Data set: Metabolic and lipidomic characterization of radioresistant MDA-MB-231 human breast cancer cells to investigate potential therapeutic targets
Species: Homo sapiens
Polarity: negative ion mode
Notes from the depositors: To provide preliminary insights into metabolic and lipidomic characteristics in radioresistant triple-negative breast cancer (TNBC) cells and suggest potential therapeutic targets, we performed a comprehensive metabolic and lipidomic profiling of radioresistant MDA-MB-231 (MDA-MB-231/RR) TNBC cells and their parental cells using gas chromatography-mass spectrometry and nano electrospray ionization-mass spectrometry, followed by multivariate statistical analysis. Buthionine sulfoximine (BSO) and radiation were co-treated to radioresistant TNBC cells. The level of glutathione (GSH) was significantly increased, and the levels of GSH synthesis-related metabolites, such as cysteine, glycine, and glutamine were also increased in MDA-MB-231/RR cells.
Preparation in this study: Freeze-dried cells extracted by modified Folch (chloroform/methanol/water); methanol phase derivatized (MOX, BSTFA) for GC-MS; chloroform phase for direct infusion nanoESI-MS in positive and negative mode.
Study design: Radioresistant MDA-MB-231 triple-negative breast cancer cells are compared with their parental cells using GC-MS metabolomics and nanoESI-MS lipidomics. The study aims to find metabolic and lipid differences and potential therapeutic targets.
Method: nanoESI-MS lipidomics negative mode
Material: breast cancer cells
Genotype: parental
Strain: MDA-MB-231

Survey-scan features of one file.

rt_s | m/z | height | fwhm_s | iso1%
39 | 618.2 | 3.1e3 | 8 | -
39 | 1065.4 | 3.1e3 | 6 | -
39 | 579.4 | 2.4e3 | 1 | -
39 | 866.5 | 2.0e3 | 3 | -
39 | 873.5 | 2.0e3 | 4 | -
39 | 1026.7 | 1.7e3 | 2 | -
39 | 620.4 | 1.7e3 | 1 | -
39 | 1061.6 | 1.6e3 | 1 | -
39 | 534.1 | 4.1e3 | 7 | -
39 | 598.4 | 3.0e3 | 7 | -
39 | 1087.6 | 2.6e3 | 2 | -
39 | 804.6 | 2.5e3 | 1 | -
39 | 820.3 | 2.3e3 | 3 | -
39 | 619.2 | 2.3e3 | 6 | -
39 | 865.7 | 2.1e3 | 1 | -
39 | 890.6 | 2.1e3 | 4 | -
39 | 602.0 | 1.9e3 | 2 | -
39 | 778.5 | 1.9e3 | 4 | -
39 | 649.3 | 1.9e3 | 2 | -
39 | 794.6 | 1.7e3 | 1 | -
39 | 654.1 | 1.7e3 | 1 | -
39 | 912.7 | 1.7e3 | 2 | -
39 | 875.8 | 1.6e3 | 3 | -
39 | 1087.3 | 1.5e3 | 3 | -
39 | 539.6 | 3.7e3 | 1 | -
39 | 569.2 | 3.0e3 | 6 | -
39 | 1067.6 | 3.0e3 | 21 | 101
39 | 642.0 | 3.0e3 | 9 | -
39 | 845.5 | 2.9e3 | 6 | 66
39 | 622.4 | 2.4e3 | 2 | -
39 | 625.1 | 2.3e3 | 6 | -
39 | 1031.6 | 1.8e3 | 5 | -
39 | 648.7 | 1.7e3 | 2 | -
39 | 659.1 | 1.7e3 | 3 | -
39 | 555.4 | 1.6e3 | 1 | -
39 | 859.1 | 1.4e3 | 1 | -
39 | 675.2 | 1.4e3 | 1 | -
39 | 532.4 | 1.4e3 | 1 | -
39 | 592.4 | 3.5e3 | 2 | -
39 | 507.1 | 3.3e3 | 10 | -
39 | 579.3 | 3.2e3 | 7 | -
39 | 831.6 | 2.9e3 | 4 | -
39 | 1042.6 | 2.9e3 | 2 | -
39 | 742.6 | 2.1e3 | 3 | -
39 | 846.4 | 2.0e3 | 6 | -
39 | 884.8 | 2.0e3 | 1 | -
39 | 793.5 | 1.9e3 | 1 | -
39 | 910.6 | 1.7e3 | 1 | -
39 | 848.4 | 1.7e3 | 1 | -
39 | 1099.6 | 1.6e3 | 1 | -
39 | 658.3 | 1.5e3 | 2 | -
39 | 541.2 | 1.5e3 | 1 | -
39 | 1010.0 | 1.5e3 | 1 | -
39 | 599.9 | 3.7e3 | 4 | 59
39 | 719.7 | 3.6e3 | 6 | -
39 | 833.5 | 3.5e3 | 11 | -
39 | 640.1 | 3.4e3 | 8 | -
39 | 791.4 | 3.0e3 | 5 | -
39 | 832.3 | 2.7e3 | 9 | -
39 | 838.5 | 2.6e3 | 9 | -
39 | 1036.3 | 2.3e3 | 8 | 98
39 | 600.5 | 2.2e3 | 4 | -
39 | 483.2 | 2.1e3 | 8 | -
39 | 693.5 | 1.9e3 | 3 | -
39 | 1090.2 | 1.8e3 | 6 | -
39 | 782.1 | 1.8e3 | 4 | -
39 | 860.4 | 1.8e3 | 1 | -
39 | 1053.8 | 1.7e3 | 3 | -
39 | 483.9 | 1.6e3 | 1 | -
39 | 1045.6 | 1.2e3 | 1 | -
39 | 591.6 | 2.8e3 | 3 | -
39 | 837.8 | 2.8e3 | 13 | -
39 | 833.0 | 2.4e3 | 2 | -
39 | 619.0 | 2.0e3 | 6 | -
39 | 637.1 | 1.9e3 | 3 | -
39 | 644.0 | 1.9e3 | 8 | -
39 | 870.4 | 1.8e3 | 1 | -
39 | 842.6 | 1.8e3 | 1 | -
39 | 1093.2 | 1.6e3 | 1 | -
39 | 768.4 | 1.4e3 | 2 | -
39 | 557.3 | 3.5e3 | 2 | -
39 | 633.0 | 3.5e3 | 8 | -
39 | 810.4 | 3.4e3 | 11 | -
39 | 1066.1 | 3.0e3 | 8 | -
39 | 777.5 | 2.8e3 | 5 | -
39 | 811.7 | 2.1e3 | 2 | -
39 | 865.5 | 2.1e3 | 4 | -
39 | 1014.7 | 2.0e3 | 2 | -
39 | 1012.2 | 2.0e3 | 4 | -
39 | 649.0 | 1.9e3 | 1 | -
39 | 627.0 | 1.5e3 | 1 | -
39 | 523.0 | 1.5e3 | 1 | -
39 | 532.5 | 1.4e3 | 1 | -
39 | 782.4 | 1.3e3 | 1 | -
40 | 590.1 | 4.1e3 | 9 | -
40 | 883.6 | 2.7e3 | 5 | -
40 | 1091.6 | 2.7e3 | 1 | -
40 | 1088.0 | 2.6e3 | 3 | -
40 | 1060.3 | 2.2e3 | 10 | -
40 | 793.4 | 1.9e3 | 3 | -
40 | 645.1 | 1.6e3 | 2 | -
40 | 1096.8 | 1.4e3 | 1 | -
40 | 632.2 | 3.3e3 | 6 | -
40 | 551.0 | 3.0e3 | 7 | -
40 | 615.0 | 2.7e3 | 7 | -
40 | 484.2 | 2.5e3 | 8 | -
40 | 1062.7 | 2.3e3 | 1 | -
40 | 745.6 | 2.1e3 | 3 | -
40 | 783.1 | 2.1e3 | 6 | -
40 | 817.5 | 2.1e3 | 2 | -
40 | 625.4 | 1.7e3 | 2 | -
40 | 1014.1 | 1.7e3 | 3 | -
40 | 507.8 | 1.7e3 | 2 | -
40 | 854.5 | 1.5e3 | 1 | -
40 | 809.9 | 4.0e3 | 5 | -
40 | 834.4 | 3.6e3 | 5 | -
40 | 1067.7 | 3.2e3 | 12 | -
40 | 552.1 | 3.2e3 | 7 | -
40 | 1062.5 | 2.4e3 | 5 | -
40 | 1070.7 | 2.3e3 | 6 | 72
40 | 648.2 | 2.3e3 | 3 | -
40 | 913.7 | 2.2e3 | 3 | -
40 | 805.0 | 1.9e3 | 4 | -
40 | 628.4 | 1.8e3 | 2 | -
40 | 733.2 | 1.8e3 | 2 | -
40 | 984.4 | 1.6e3 | 1 | -
40 | 1035.4 | 1.5e3 | 1 | -
40 | 646.7 | 1.5e3 | 1 | -
40 | 836.8 | 3.5e3 | 1 | -
40 | 508.4 | 3.3e3 | 5 | -
40 | 569.2 | 3.2e3 | 9 | -
40 | 764.5 | 2.7e3 | 5 | -
40 | 1086.5 | 2.5e3 | 12 | 100
40 | 1090.9 | 2.4e3 | 1 | -
40 | 911.6 | 2.3e3 | 5 | -
40 | 657.0 | 1.8e3 | 5 | -
40 | 666.4 | 1.8e3 | 2 | -
40 | 890.7 | 1.8e3 | 2 | -
40 | 905.8 | 1.6e3 | 1 | -
40 | 656.5 | 1.5e3 | 1 | -
40 | 675.8 | 1.5e3 | 1 | -
40 | 555.0 | 1.4e3 | 2 | -
40 | 848.8 | 1.3e3 | 2 | -
40 | 816.6 | 3.9e3 | 1 | -
40 | 575.8 | 3.5e3 | 3 | -
40 | 639.7 | 3.4e3 | 5 | -
40 | 642.2 | 2.9e3 | 4 | -
40 | 775.6 | 2.8e3 | 5 | -
40 | 625.8 | 2.4e3 | 6 | -
40 | 633.4 | 2.3e3 | 4 | -
40 | 601.1 | 2.1e3 | 3 | -
40 | 829.8 | 2.0e3 | 2 | -
40 | 575.0 | 2.0e3 | 2 | -
40 | 757.1 | 2.0e3 | 4 | -
40 | 841.8 | 1.9e3 | 1 | -
40 | 1052.4 | 1.7e3 | 3 | -
40 | 782.6 | 1.6e3 | 1 | -
40 | 1093.7 | 1.6e3 | 2 | -
40 | 874.5 | 1.6e3 | 1 | -
40 | 866.7 | 1.5e3 | 1 | -
40 | 720.6 | 1.5e3 | 1 | -
40 | 839.4 | 1.4e3 | 1 | -
40 | 554.6 | 1.4e3 | 2 | -
40 | 802.7 | 1.3e3 | 2 | -
40 | 614.1 | 4.1e3 | 6 | -
40 | 775.6 | 4.0e3 | 3 | 78
40 | 617.1 | 4.0e3 | 10 | -
40 | 721.5 | 2.6e3 | 4 | -
40 | 722.6 | 2.6e3 | 2 | -
40 | 511.7 | 2.2e3 | 2 | -
40 | 639.3 | 2.1e3 | 1 | -
40 | 644.2 | 1.7e3 | 3 | -
40 | 650.3 | 1.7e3 | 2 | -
40 | 861.0 | 1.6e3 | 1 | -
40 | 818.1 | 3.8e3 | 1 | -
40 | 889.6 | 2.8e3 | 5 | -
40 | 1043.3 | 2.3e3 | 7 | -
40 | 1084.7 | 2.3e3 | 2 | -
40 | 1061.0 | 2.2e3 | 5 | -
40 | 1086.5 | 2.2e3 | 3 | -
40 | 622.1 | 2.1e3 | 8 | -
40 | 1069.1 | 2.1e3 | 2 | -
40 | 814.3 | 2.1e3 | 3 | -
40 | 1094.8 | 2.1e3 | 2 | -
40 | 872.6 | 1.8e3 | 3 | -
40 | 1011.4 | 1.6e3 | 2 | -
40 | 655.2 | 1.5e3 | 1 | -
40 | 660.5 | 1.5e3 | 1 | -
40 | 657.9 | 1.4e3 | 1 | -
40 | 556.3 | 3.9e3 | 4 | -
40 | 810.6 | 3.6e3 | 6 | -
40 | 568.9 | 2.9e3 | 3 | -
40 | 614.5 | 2.5e3 | 2 | -
40 | 802.5 | 2.3e3 | 3 | -
40 | 1028.7 | 2.3e3 | 2 | -
40 | 821.7 | 1.9e3 | 3 | -
40 | 1044.8 | 1.9e3 | 11 | -
40 | 858.6 | 1.9e3 | 3 | -
40 | 645.2 | 1.7e3 | 1 | -
40 | 1070.9 | 1.6e3 | 1 | -
40 | 1010.8 | 1.6e3 | 2 | -
40 | 1111.6 | 1.5e3 | 1 | -
40 | 1032.7 | 1.4e3 | 1 | -
41 | 510.7 | 3.9e3 | 4 | -
41 | 1040.6 | 3.5e3 | 4 | -
41 | 766.5 | 3.2e3 | 4 | -
41 | 631.0 | 3.0e3 | 9 | -
41 | 844.5 | 2.8e3 | 6 | -
41 | 623.2 | 2.6e3 | 10 | -
41 | 873.6 | 2.3e3 | 4 | -
41 | 773.6 | 2.3e3 | 5 | -
41 | 1013.2 | 1.8e3 | 1 | -
41 | 1038.0 | 1.8e3 | 2 | -
41 | 865.0 | 1.8e3 | 1 | -
41 | 909.7 | 1.8e3 | 2 | -
41 | 734.3 | 1.7e3 | 2 | -
41 | 857.6 | 1.5e3 | 1 | -
41 | 742.6 | 1.5e3 | 2 | -
41 | 733.6 | 1.3e3 | 1 | -
41 | 1080.2 | 1.2e3 | 1 | -
41 | 837.5 | 3.1e3 | 4 | -
41 | 590.5 | 2.8e3 | 3 | -
41 | 767.6 | 2.6e3 | 6 | -
41 | 1059.7 | 1.8e3 | 4 | -
41 | 629.0 | 1.6e3 | 1 | -
41 | 554.1 | 1.2e3 | 1 | -
41 | 784.8 | 4.1e3 | 2 | -
41 | 805.9 | 2.8e3 | 5 | -
41 | 649.0 | 2.2e3 | 4 | -
41 | 523.1 | 1.8e3 | 3 | -
41 | 1032.0 | 1.6e3 | 1 | -
41 | 1097.1 | 1.5e3 | 2 | -
41 | 1092.8 | 1.5e3 | 2 | -
41 | 1085.8 | 1.4e3 | 1 | -
41 | 1095.1 | 1.3e3 | 1 | -
41 | 590.2 | 4.1e3 | 5 | -
41 | 509.9 | 3.7e3 | 8 | -
41 | 579.1 | 3.5e3 | 2 | -
41 | 618.2 | 3.4e3 | 8 | -
41 | 577.1 | 2.9e3 | 5 | -
41 | 506.9 | 2.2e3 | 6 | -
41 | 1062.1 | 2.1e3 | 3 | -
41 | 637.2 | 2.0e3 | 4 | -
41 | 872.6 | 2.0e3 | 1 | -
41 | 1093.4 | 1.9e3 | 1 | -
41 | 1059.8 | 1.9e3 | 1 | -
41 | 1080.9 | 1.5e3 | 2 | -
41 | 588.3 | 3.4e3 | 2 | -
41 | 553.2 | 3.3e3 | 6 | -
41 | 623.1 | 2.9e3 | 5 | -
41 | 749.6 | 2.8e3 | 8 | -
41 | 732.2 | 2.2e3 | 3 | -
41 | 889.9 | 1.9e3 | 1 | -
41 | 1035.8 | 1.9e3 | 4 | -
41 | 1056.4 | 1.7e3 | 3 | -
41 | 1054.7 | 1.7e3 | 1 | -
41 | 903.5 | 1.6e3 | 1 | -
41 | 743.5 | 1.4e3 | 1 | -
41 | 644.9 | 1.3e3 | 1 | -
41 | 531.3 | 1.3e3 | 1 | -
41 | 758.6 | 4.1e3 | 1 | -
41 | 746.6 | 3.5e3 | 4 | -
41 | 1015.6 | 2.6e3 | 7 | -
41 | 830.5 | 2.3e3 | 8 | -
41 | 883.5 | 2.2e3 | 6 | -
41 | 812.1 | 2.2e3 | 6 | -
41 | 859.6 | 2.1e3 | 3 | -
41 | 1013.2 | 1.9e3 | 2 | -
41 | 619.8 | 1.8e3 | 2 | -
41 | 744.6 | 1.8e3 | 3 | -
41 | 876.9 | 1.7e3 | 1 | -
41 | 1044.5 | 1.6e3 | 1 | -
41 | 604.7 | 1.5e3 | 2 | -
41 | 648.7 | 1.5e3 | 1 | -
41 | 614.0 | 3.5e3 | 7 | -
41 | 862.6 | 2.8e3 | 10 | -
41 | 1058.4 | 2.4e3 | 7 | -
41 | 778.2 | 2.0e3 | 2 | 75
41 | 404.2 | 2.0e3 | 3 | -
41 | 751.5 | 1.7e3 | 1 | -
41 | 654.3 | 1.5e3 | 1 | -
41 | 656.0 | 1.5e3 | 2 | -
41 | 556.7 | 4.1e3 | 4 | -
41 | 762.2 | 3.2e3 | 2 | -
41 | 549.2 | 3.2e3 | 8 | -
41 | 883.7 | 3.1e3 | 2 | -
41 | 552.5 | 2.6e3 | 2 | -
41 | 634.8 | 2.1e3 | 2 | 62
41 | 620.2 | 2.0e3 | 8 | -
41 | 1046.3 | 1.9e3 | 4 | -
41 | 654.8 | 1.9e3 | 3 | -
41 | 852.5 | 1.7e3 | 1 | -
42 | 600.2 | 3.6e3 | 11 | -
42 | 598.1 | 3.4e3 | 8 | -
42 | 764.5 | 2.6e3 | 7 | -
42 | 832.1 | 2.4e3 | 4 | -
42 | 862.8 | 2.1e3 | 7 | -
42 | 1044.2 | 2.1e3 | 2 | -
42 | 1060.0 | 2.0e3 | 5 | -
42 | 1046.9 | 1.9e3 | 2 | -
42 | 646.2 | 1.9e3 | 4 | -
42 | 875.4 | 1.8e3 | 2 | -
42 | 626.6 | 1.8e3 | 1 | -
42 | 1058.9 | 1.7e3 | 3 | -
42 | 1036.1 | 1.7e3 | 1 | -
42 | 733.4 | 1.5e3 | 2 | -
42 | 780.3 | 1.3e3 | 2 | -
42 | 591.2 | 4.0e3 | 7 | -
42 | 757.6 | 3.5e3 | 3 | -
42 | 581.1 | 3.4e3 | 11 | -
42 | 617.3 | 3.3e3 | 4 | -
42 | 844.6 | 3.0e3 | 5 | -
42 | 1014.5 | 2.7e3 | 2 | 64
42 | 744.6 | 2.5e3 | 2 | 69
42 | 838.7 | 2.2e3 | 4 | -
42 | 548.8 | 2.2e3 | 5 | -
42 | 751.6 | 2.1e3 | 1 | -
42 | 533.7 | 2.0e3 | 2 | -
42 | 874.5 | 1.8e3 | 4 | -
42 | 814.4 | 1.8e3 | 2 | -
42 | 850.4 | 1.7e3 | 3 | -
42 | 635.7 | 1.6e3 | 1 | -
42 | 1055.5 | 1.4e3 | 1 | -
42 | 819.7 | 3.7e3 | 3 | 75
42 | 589.1 | 3.2e3 | 10 | -
42 | 1068.2 | 2.7e3 | 7 | -
42 | 1011.5 | 2.6e3 | 4 | -
42 | 619.3 | 2.5e3 | 3 | -
42 | 1059.7 | 2.5e3 | 2 | -
42 | 628.2 | 2.3e3 | 11 | -
42 | 605.1 | 2.3e3 | 9 | -
42 | 599.5 | 2.3e3 | 7 | -
42 | 548.1 | 2.2e3 | 10 | -
42 | 622.2 | 2.1e3 | 5 | -
42 | 635.3 | 2.1e3 | 3 | -
42 | 1030.7 | 2.0e3 | 2 | -
42 | 1069.7 | 2.0e3 | 6 | -
42 | 750.8 | 1.8e3 | 1 | -
42 | 871.3 | 1.8e3 | 2 | -
42 | 1085.5 | 1.7e3 | 3 | -
42 | 1073.0 | 1.7e3 | 1 | -
42 | 1085.3 | 1.5e3 | 1 | -
42 | 861.6 | 4.1e3 | 6 | -
42 | 612.7 | 3.9e3 | 5 | -
42 | 567.7 | 3.5e3 | 3 | -
42 | 818.1 | 3.4e3 | 1 | -
42 | 581.3 | 3.0e3 | 5 | -
42 | 816.5 | 2.4e3 | 4 | -
42 | 633.4 | 2.2e3 | 3 | -
42 | 794.6 | 1.9e3 | 1 | -
42 | 1089.8 | 1.8e3 | 1 | -
42 | 1097.6 | 1.7e3 | 2 | -
42 | 700.4 | 1.4e3 | 1 | -
42 | 1040.6 | 4.2e3 | 4 | -
42 | 774.6 | 3.9e3 | 5 | -
42 | 508.6 | 3.6e3 | 3 | -
42 | 558.3 | 3.5e3 | 2 | -
42 | 1065.5 | 2.8e3 | 4 | -
42 | 640.1 | 2.7e3 | 1 | -
42 | 1040.1 | 2.6e3 | 5 | -
42 | 1062.1 | 2.3e3 | 4 | 93
42 | 1054.2 | 1.9e3 | 4 | -
42 | 1076.6 | 1.9e3 | 2 | -
42 | 871.6 | 1.7e3 | 4 | -
42 | 839.4 | 1.4e3 | 1 | -
42 | 1112.6 | 1.3e3 | 2 | -
42 | 1066.7 | 3.8e3 | 5 | -
42 | 888.8 | 3.6e3 | 4 | -
42 | 889.6 | 3.6e3 | 7 | -
42 | 1039.7 | 3.3e3 | 3 | -
42 | 1013.6 | 2.6e3 | 9 | -
42 | 640.4 | 2.6e3 | 2 | -
42 | 643.1 | 2.3e3 | 6 | -
42 | 1078.6 | 2.0e3 | 2 | -
42 | 840.6 | 2.0e3 | 5 | -
42 | 842.7 | 1.5e3 | 1 | -
42 | 1074.1 | 1.2e3 | 2 | -
42 | 606.5 | 3.7e3 | 4 | -
42 | 719.6 | 3.6e3 | 4 | 48
42 | 857.7 | 2.8e3 | 3 | -
42 | 549.4 | 2.7e3 | 4 | -
42 | 812.6 | 2.6e3 | 6 | 74
42 | 666.1 | 2.5e3 | 5 | -
42 | 716.6 | 2.5e3 | 8 | -
42 | 1086.6 | 2.3e3 | 3 | -
42 | 804.5 | 2.3e3 | 4 | -
42 | 846.7 | 2.1e3 | 3 | -
42 | 630.3 | 2.0e3 | 1 | -
42 | 757.2 | 2.0e3 | 4 | -
42 | 873.8 | 1.6e3 | 2 | -
42 | 1096.6 | 1.5e3 | 1 | -
42 | 628.9 | 1.3e3 | 1 | -
42 | 551.1 | 3.8e3 | 5 | -
42 | 598.2 | 3.6e3 | 4 | -
42 | 750.6 | 3.1e3 | 3 | -
42 | 719.7 | 2.9e3 | 4 | -
42 | 716.6 | 2.7e3 | 5 | -
42 | 778.5 | 2.2e3 | 4 | -
42 | 777.5 | 2.2e3 | 4 | -
42 | 830.5 | 2.2e3 | 4 | -
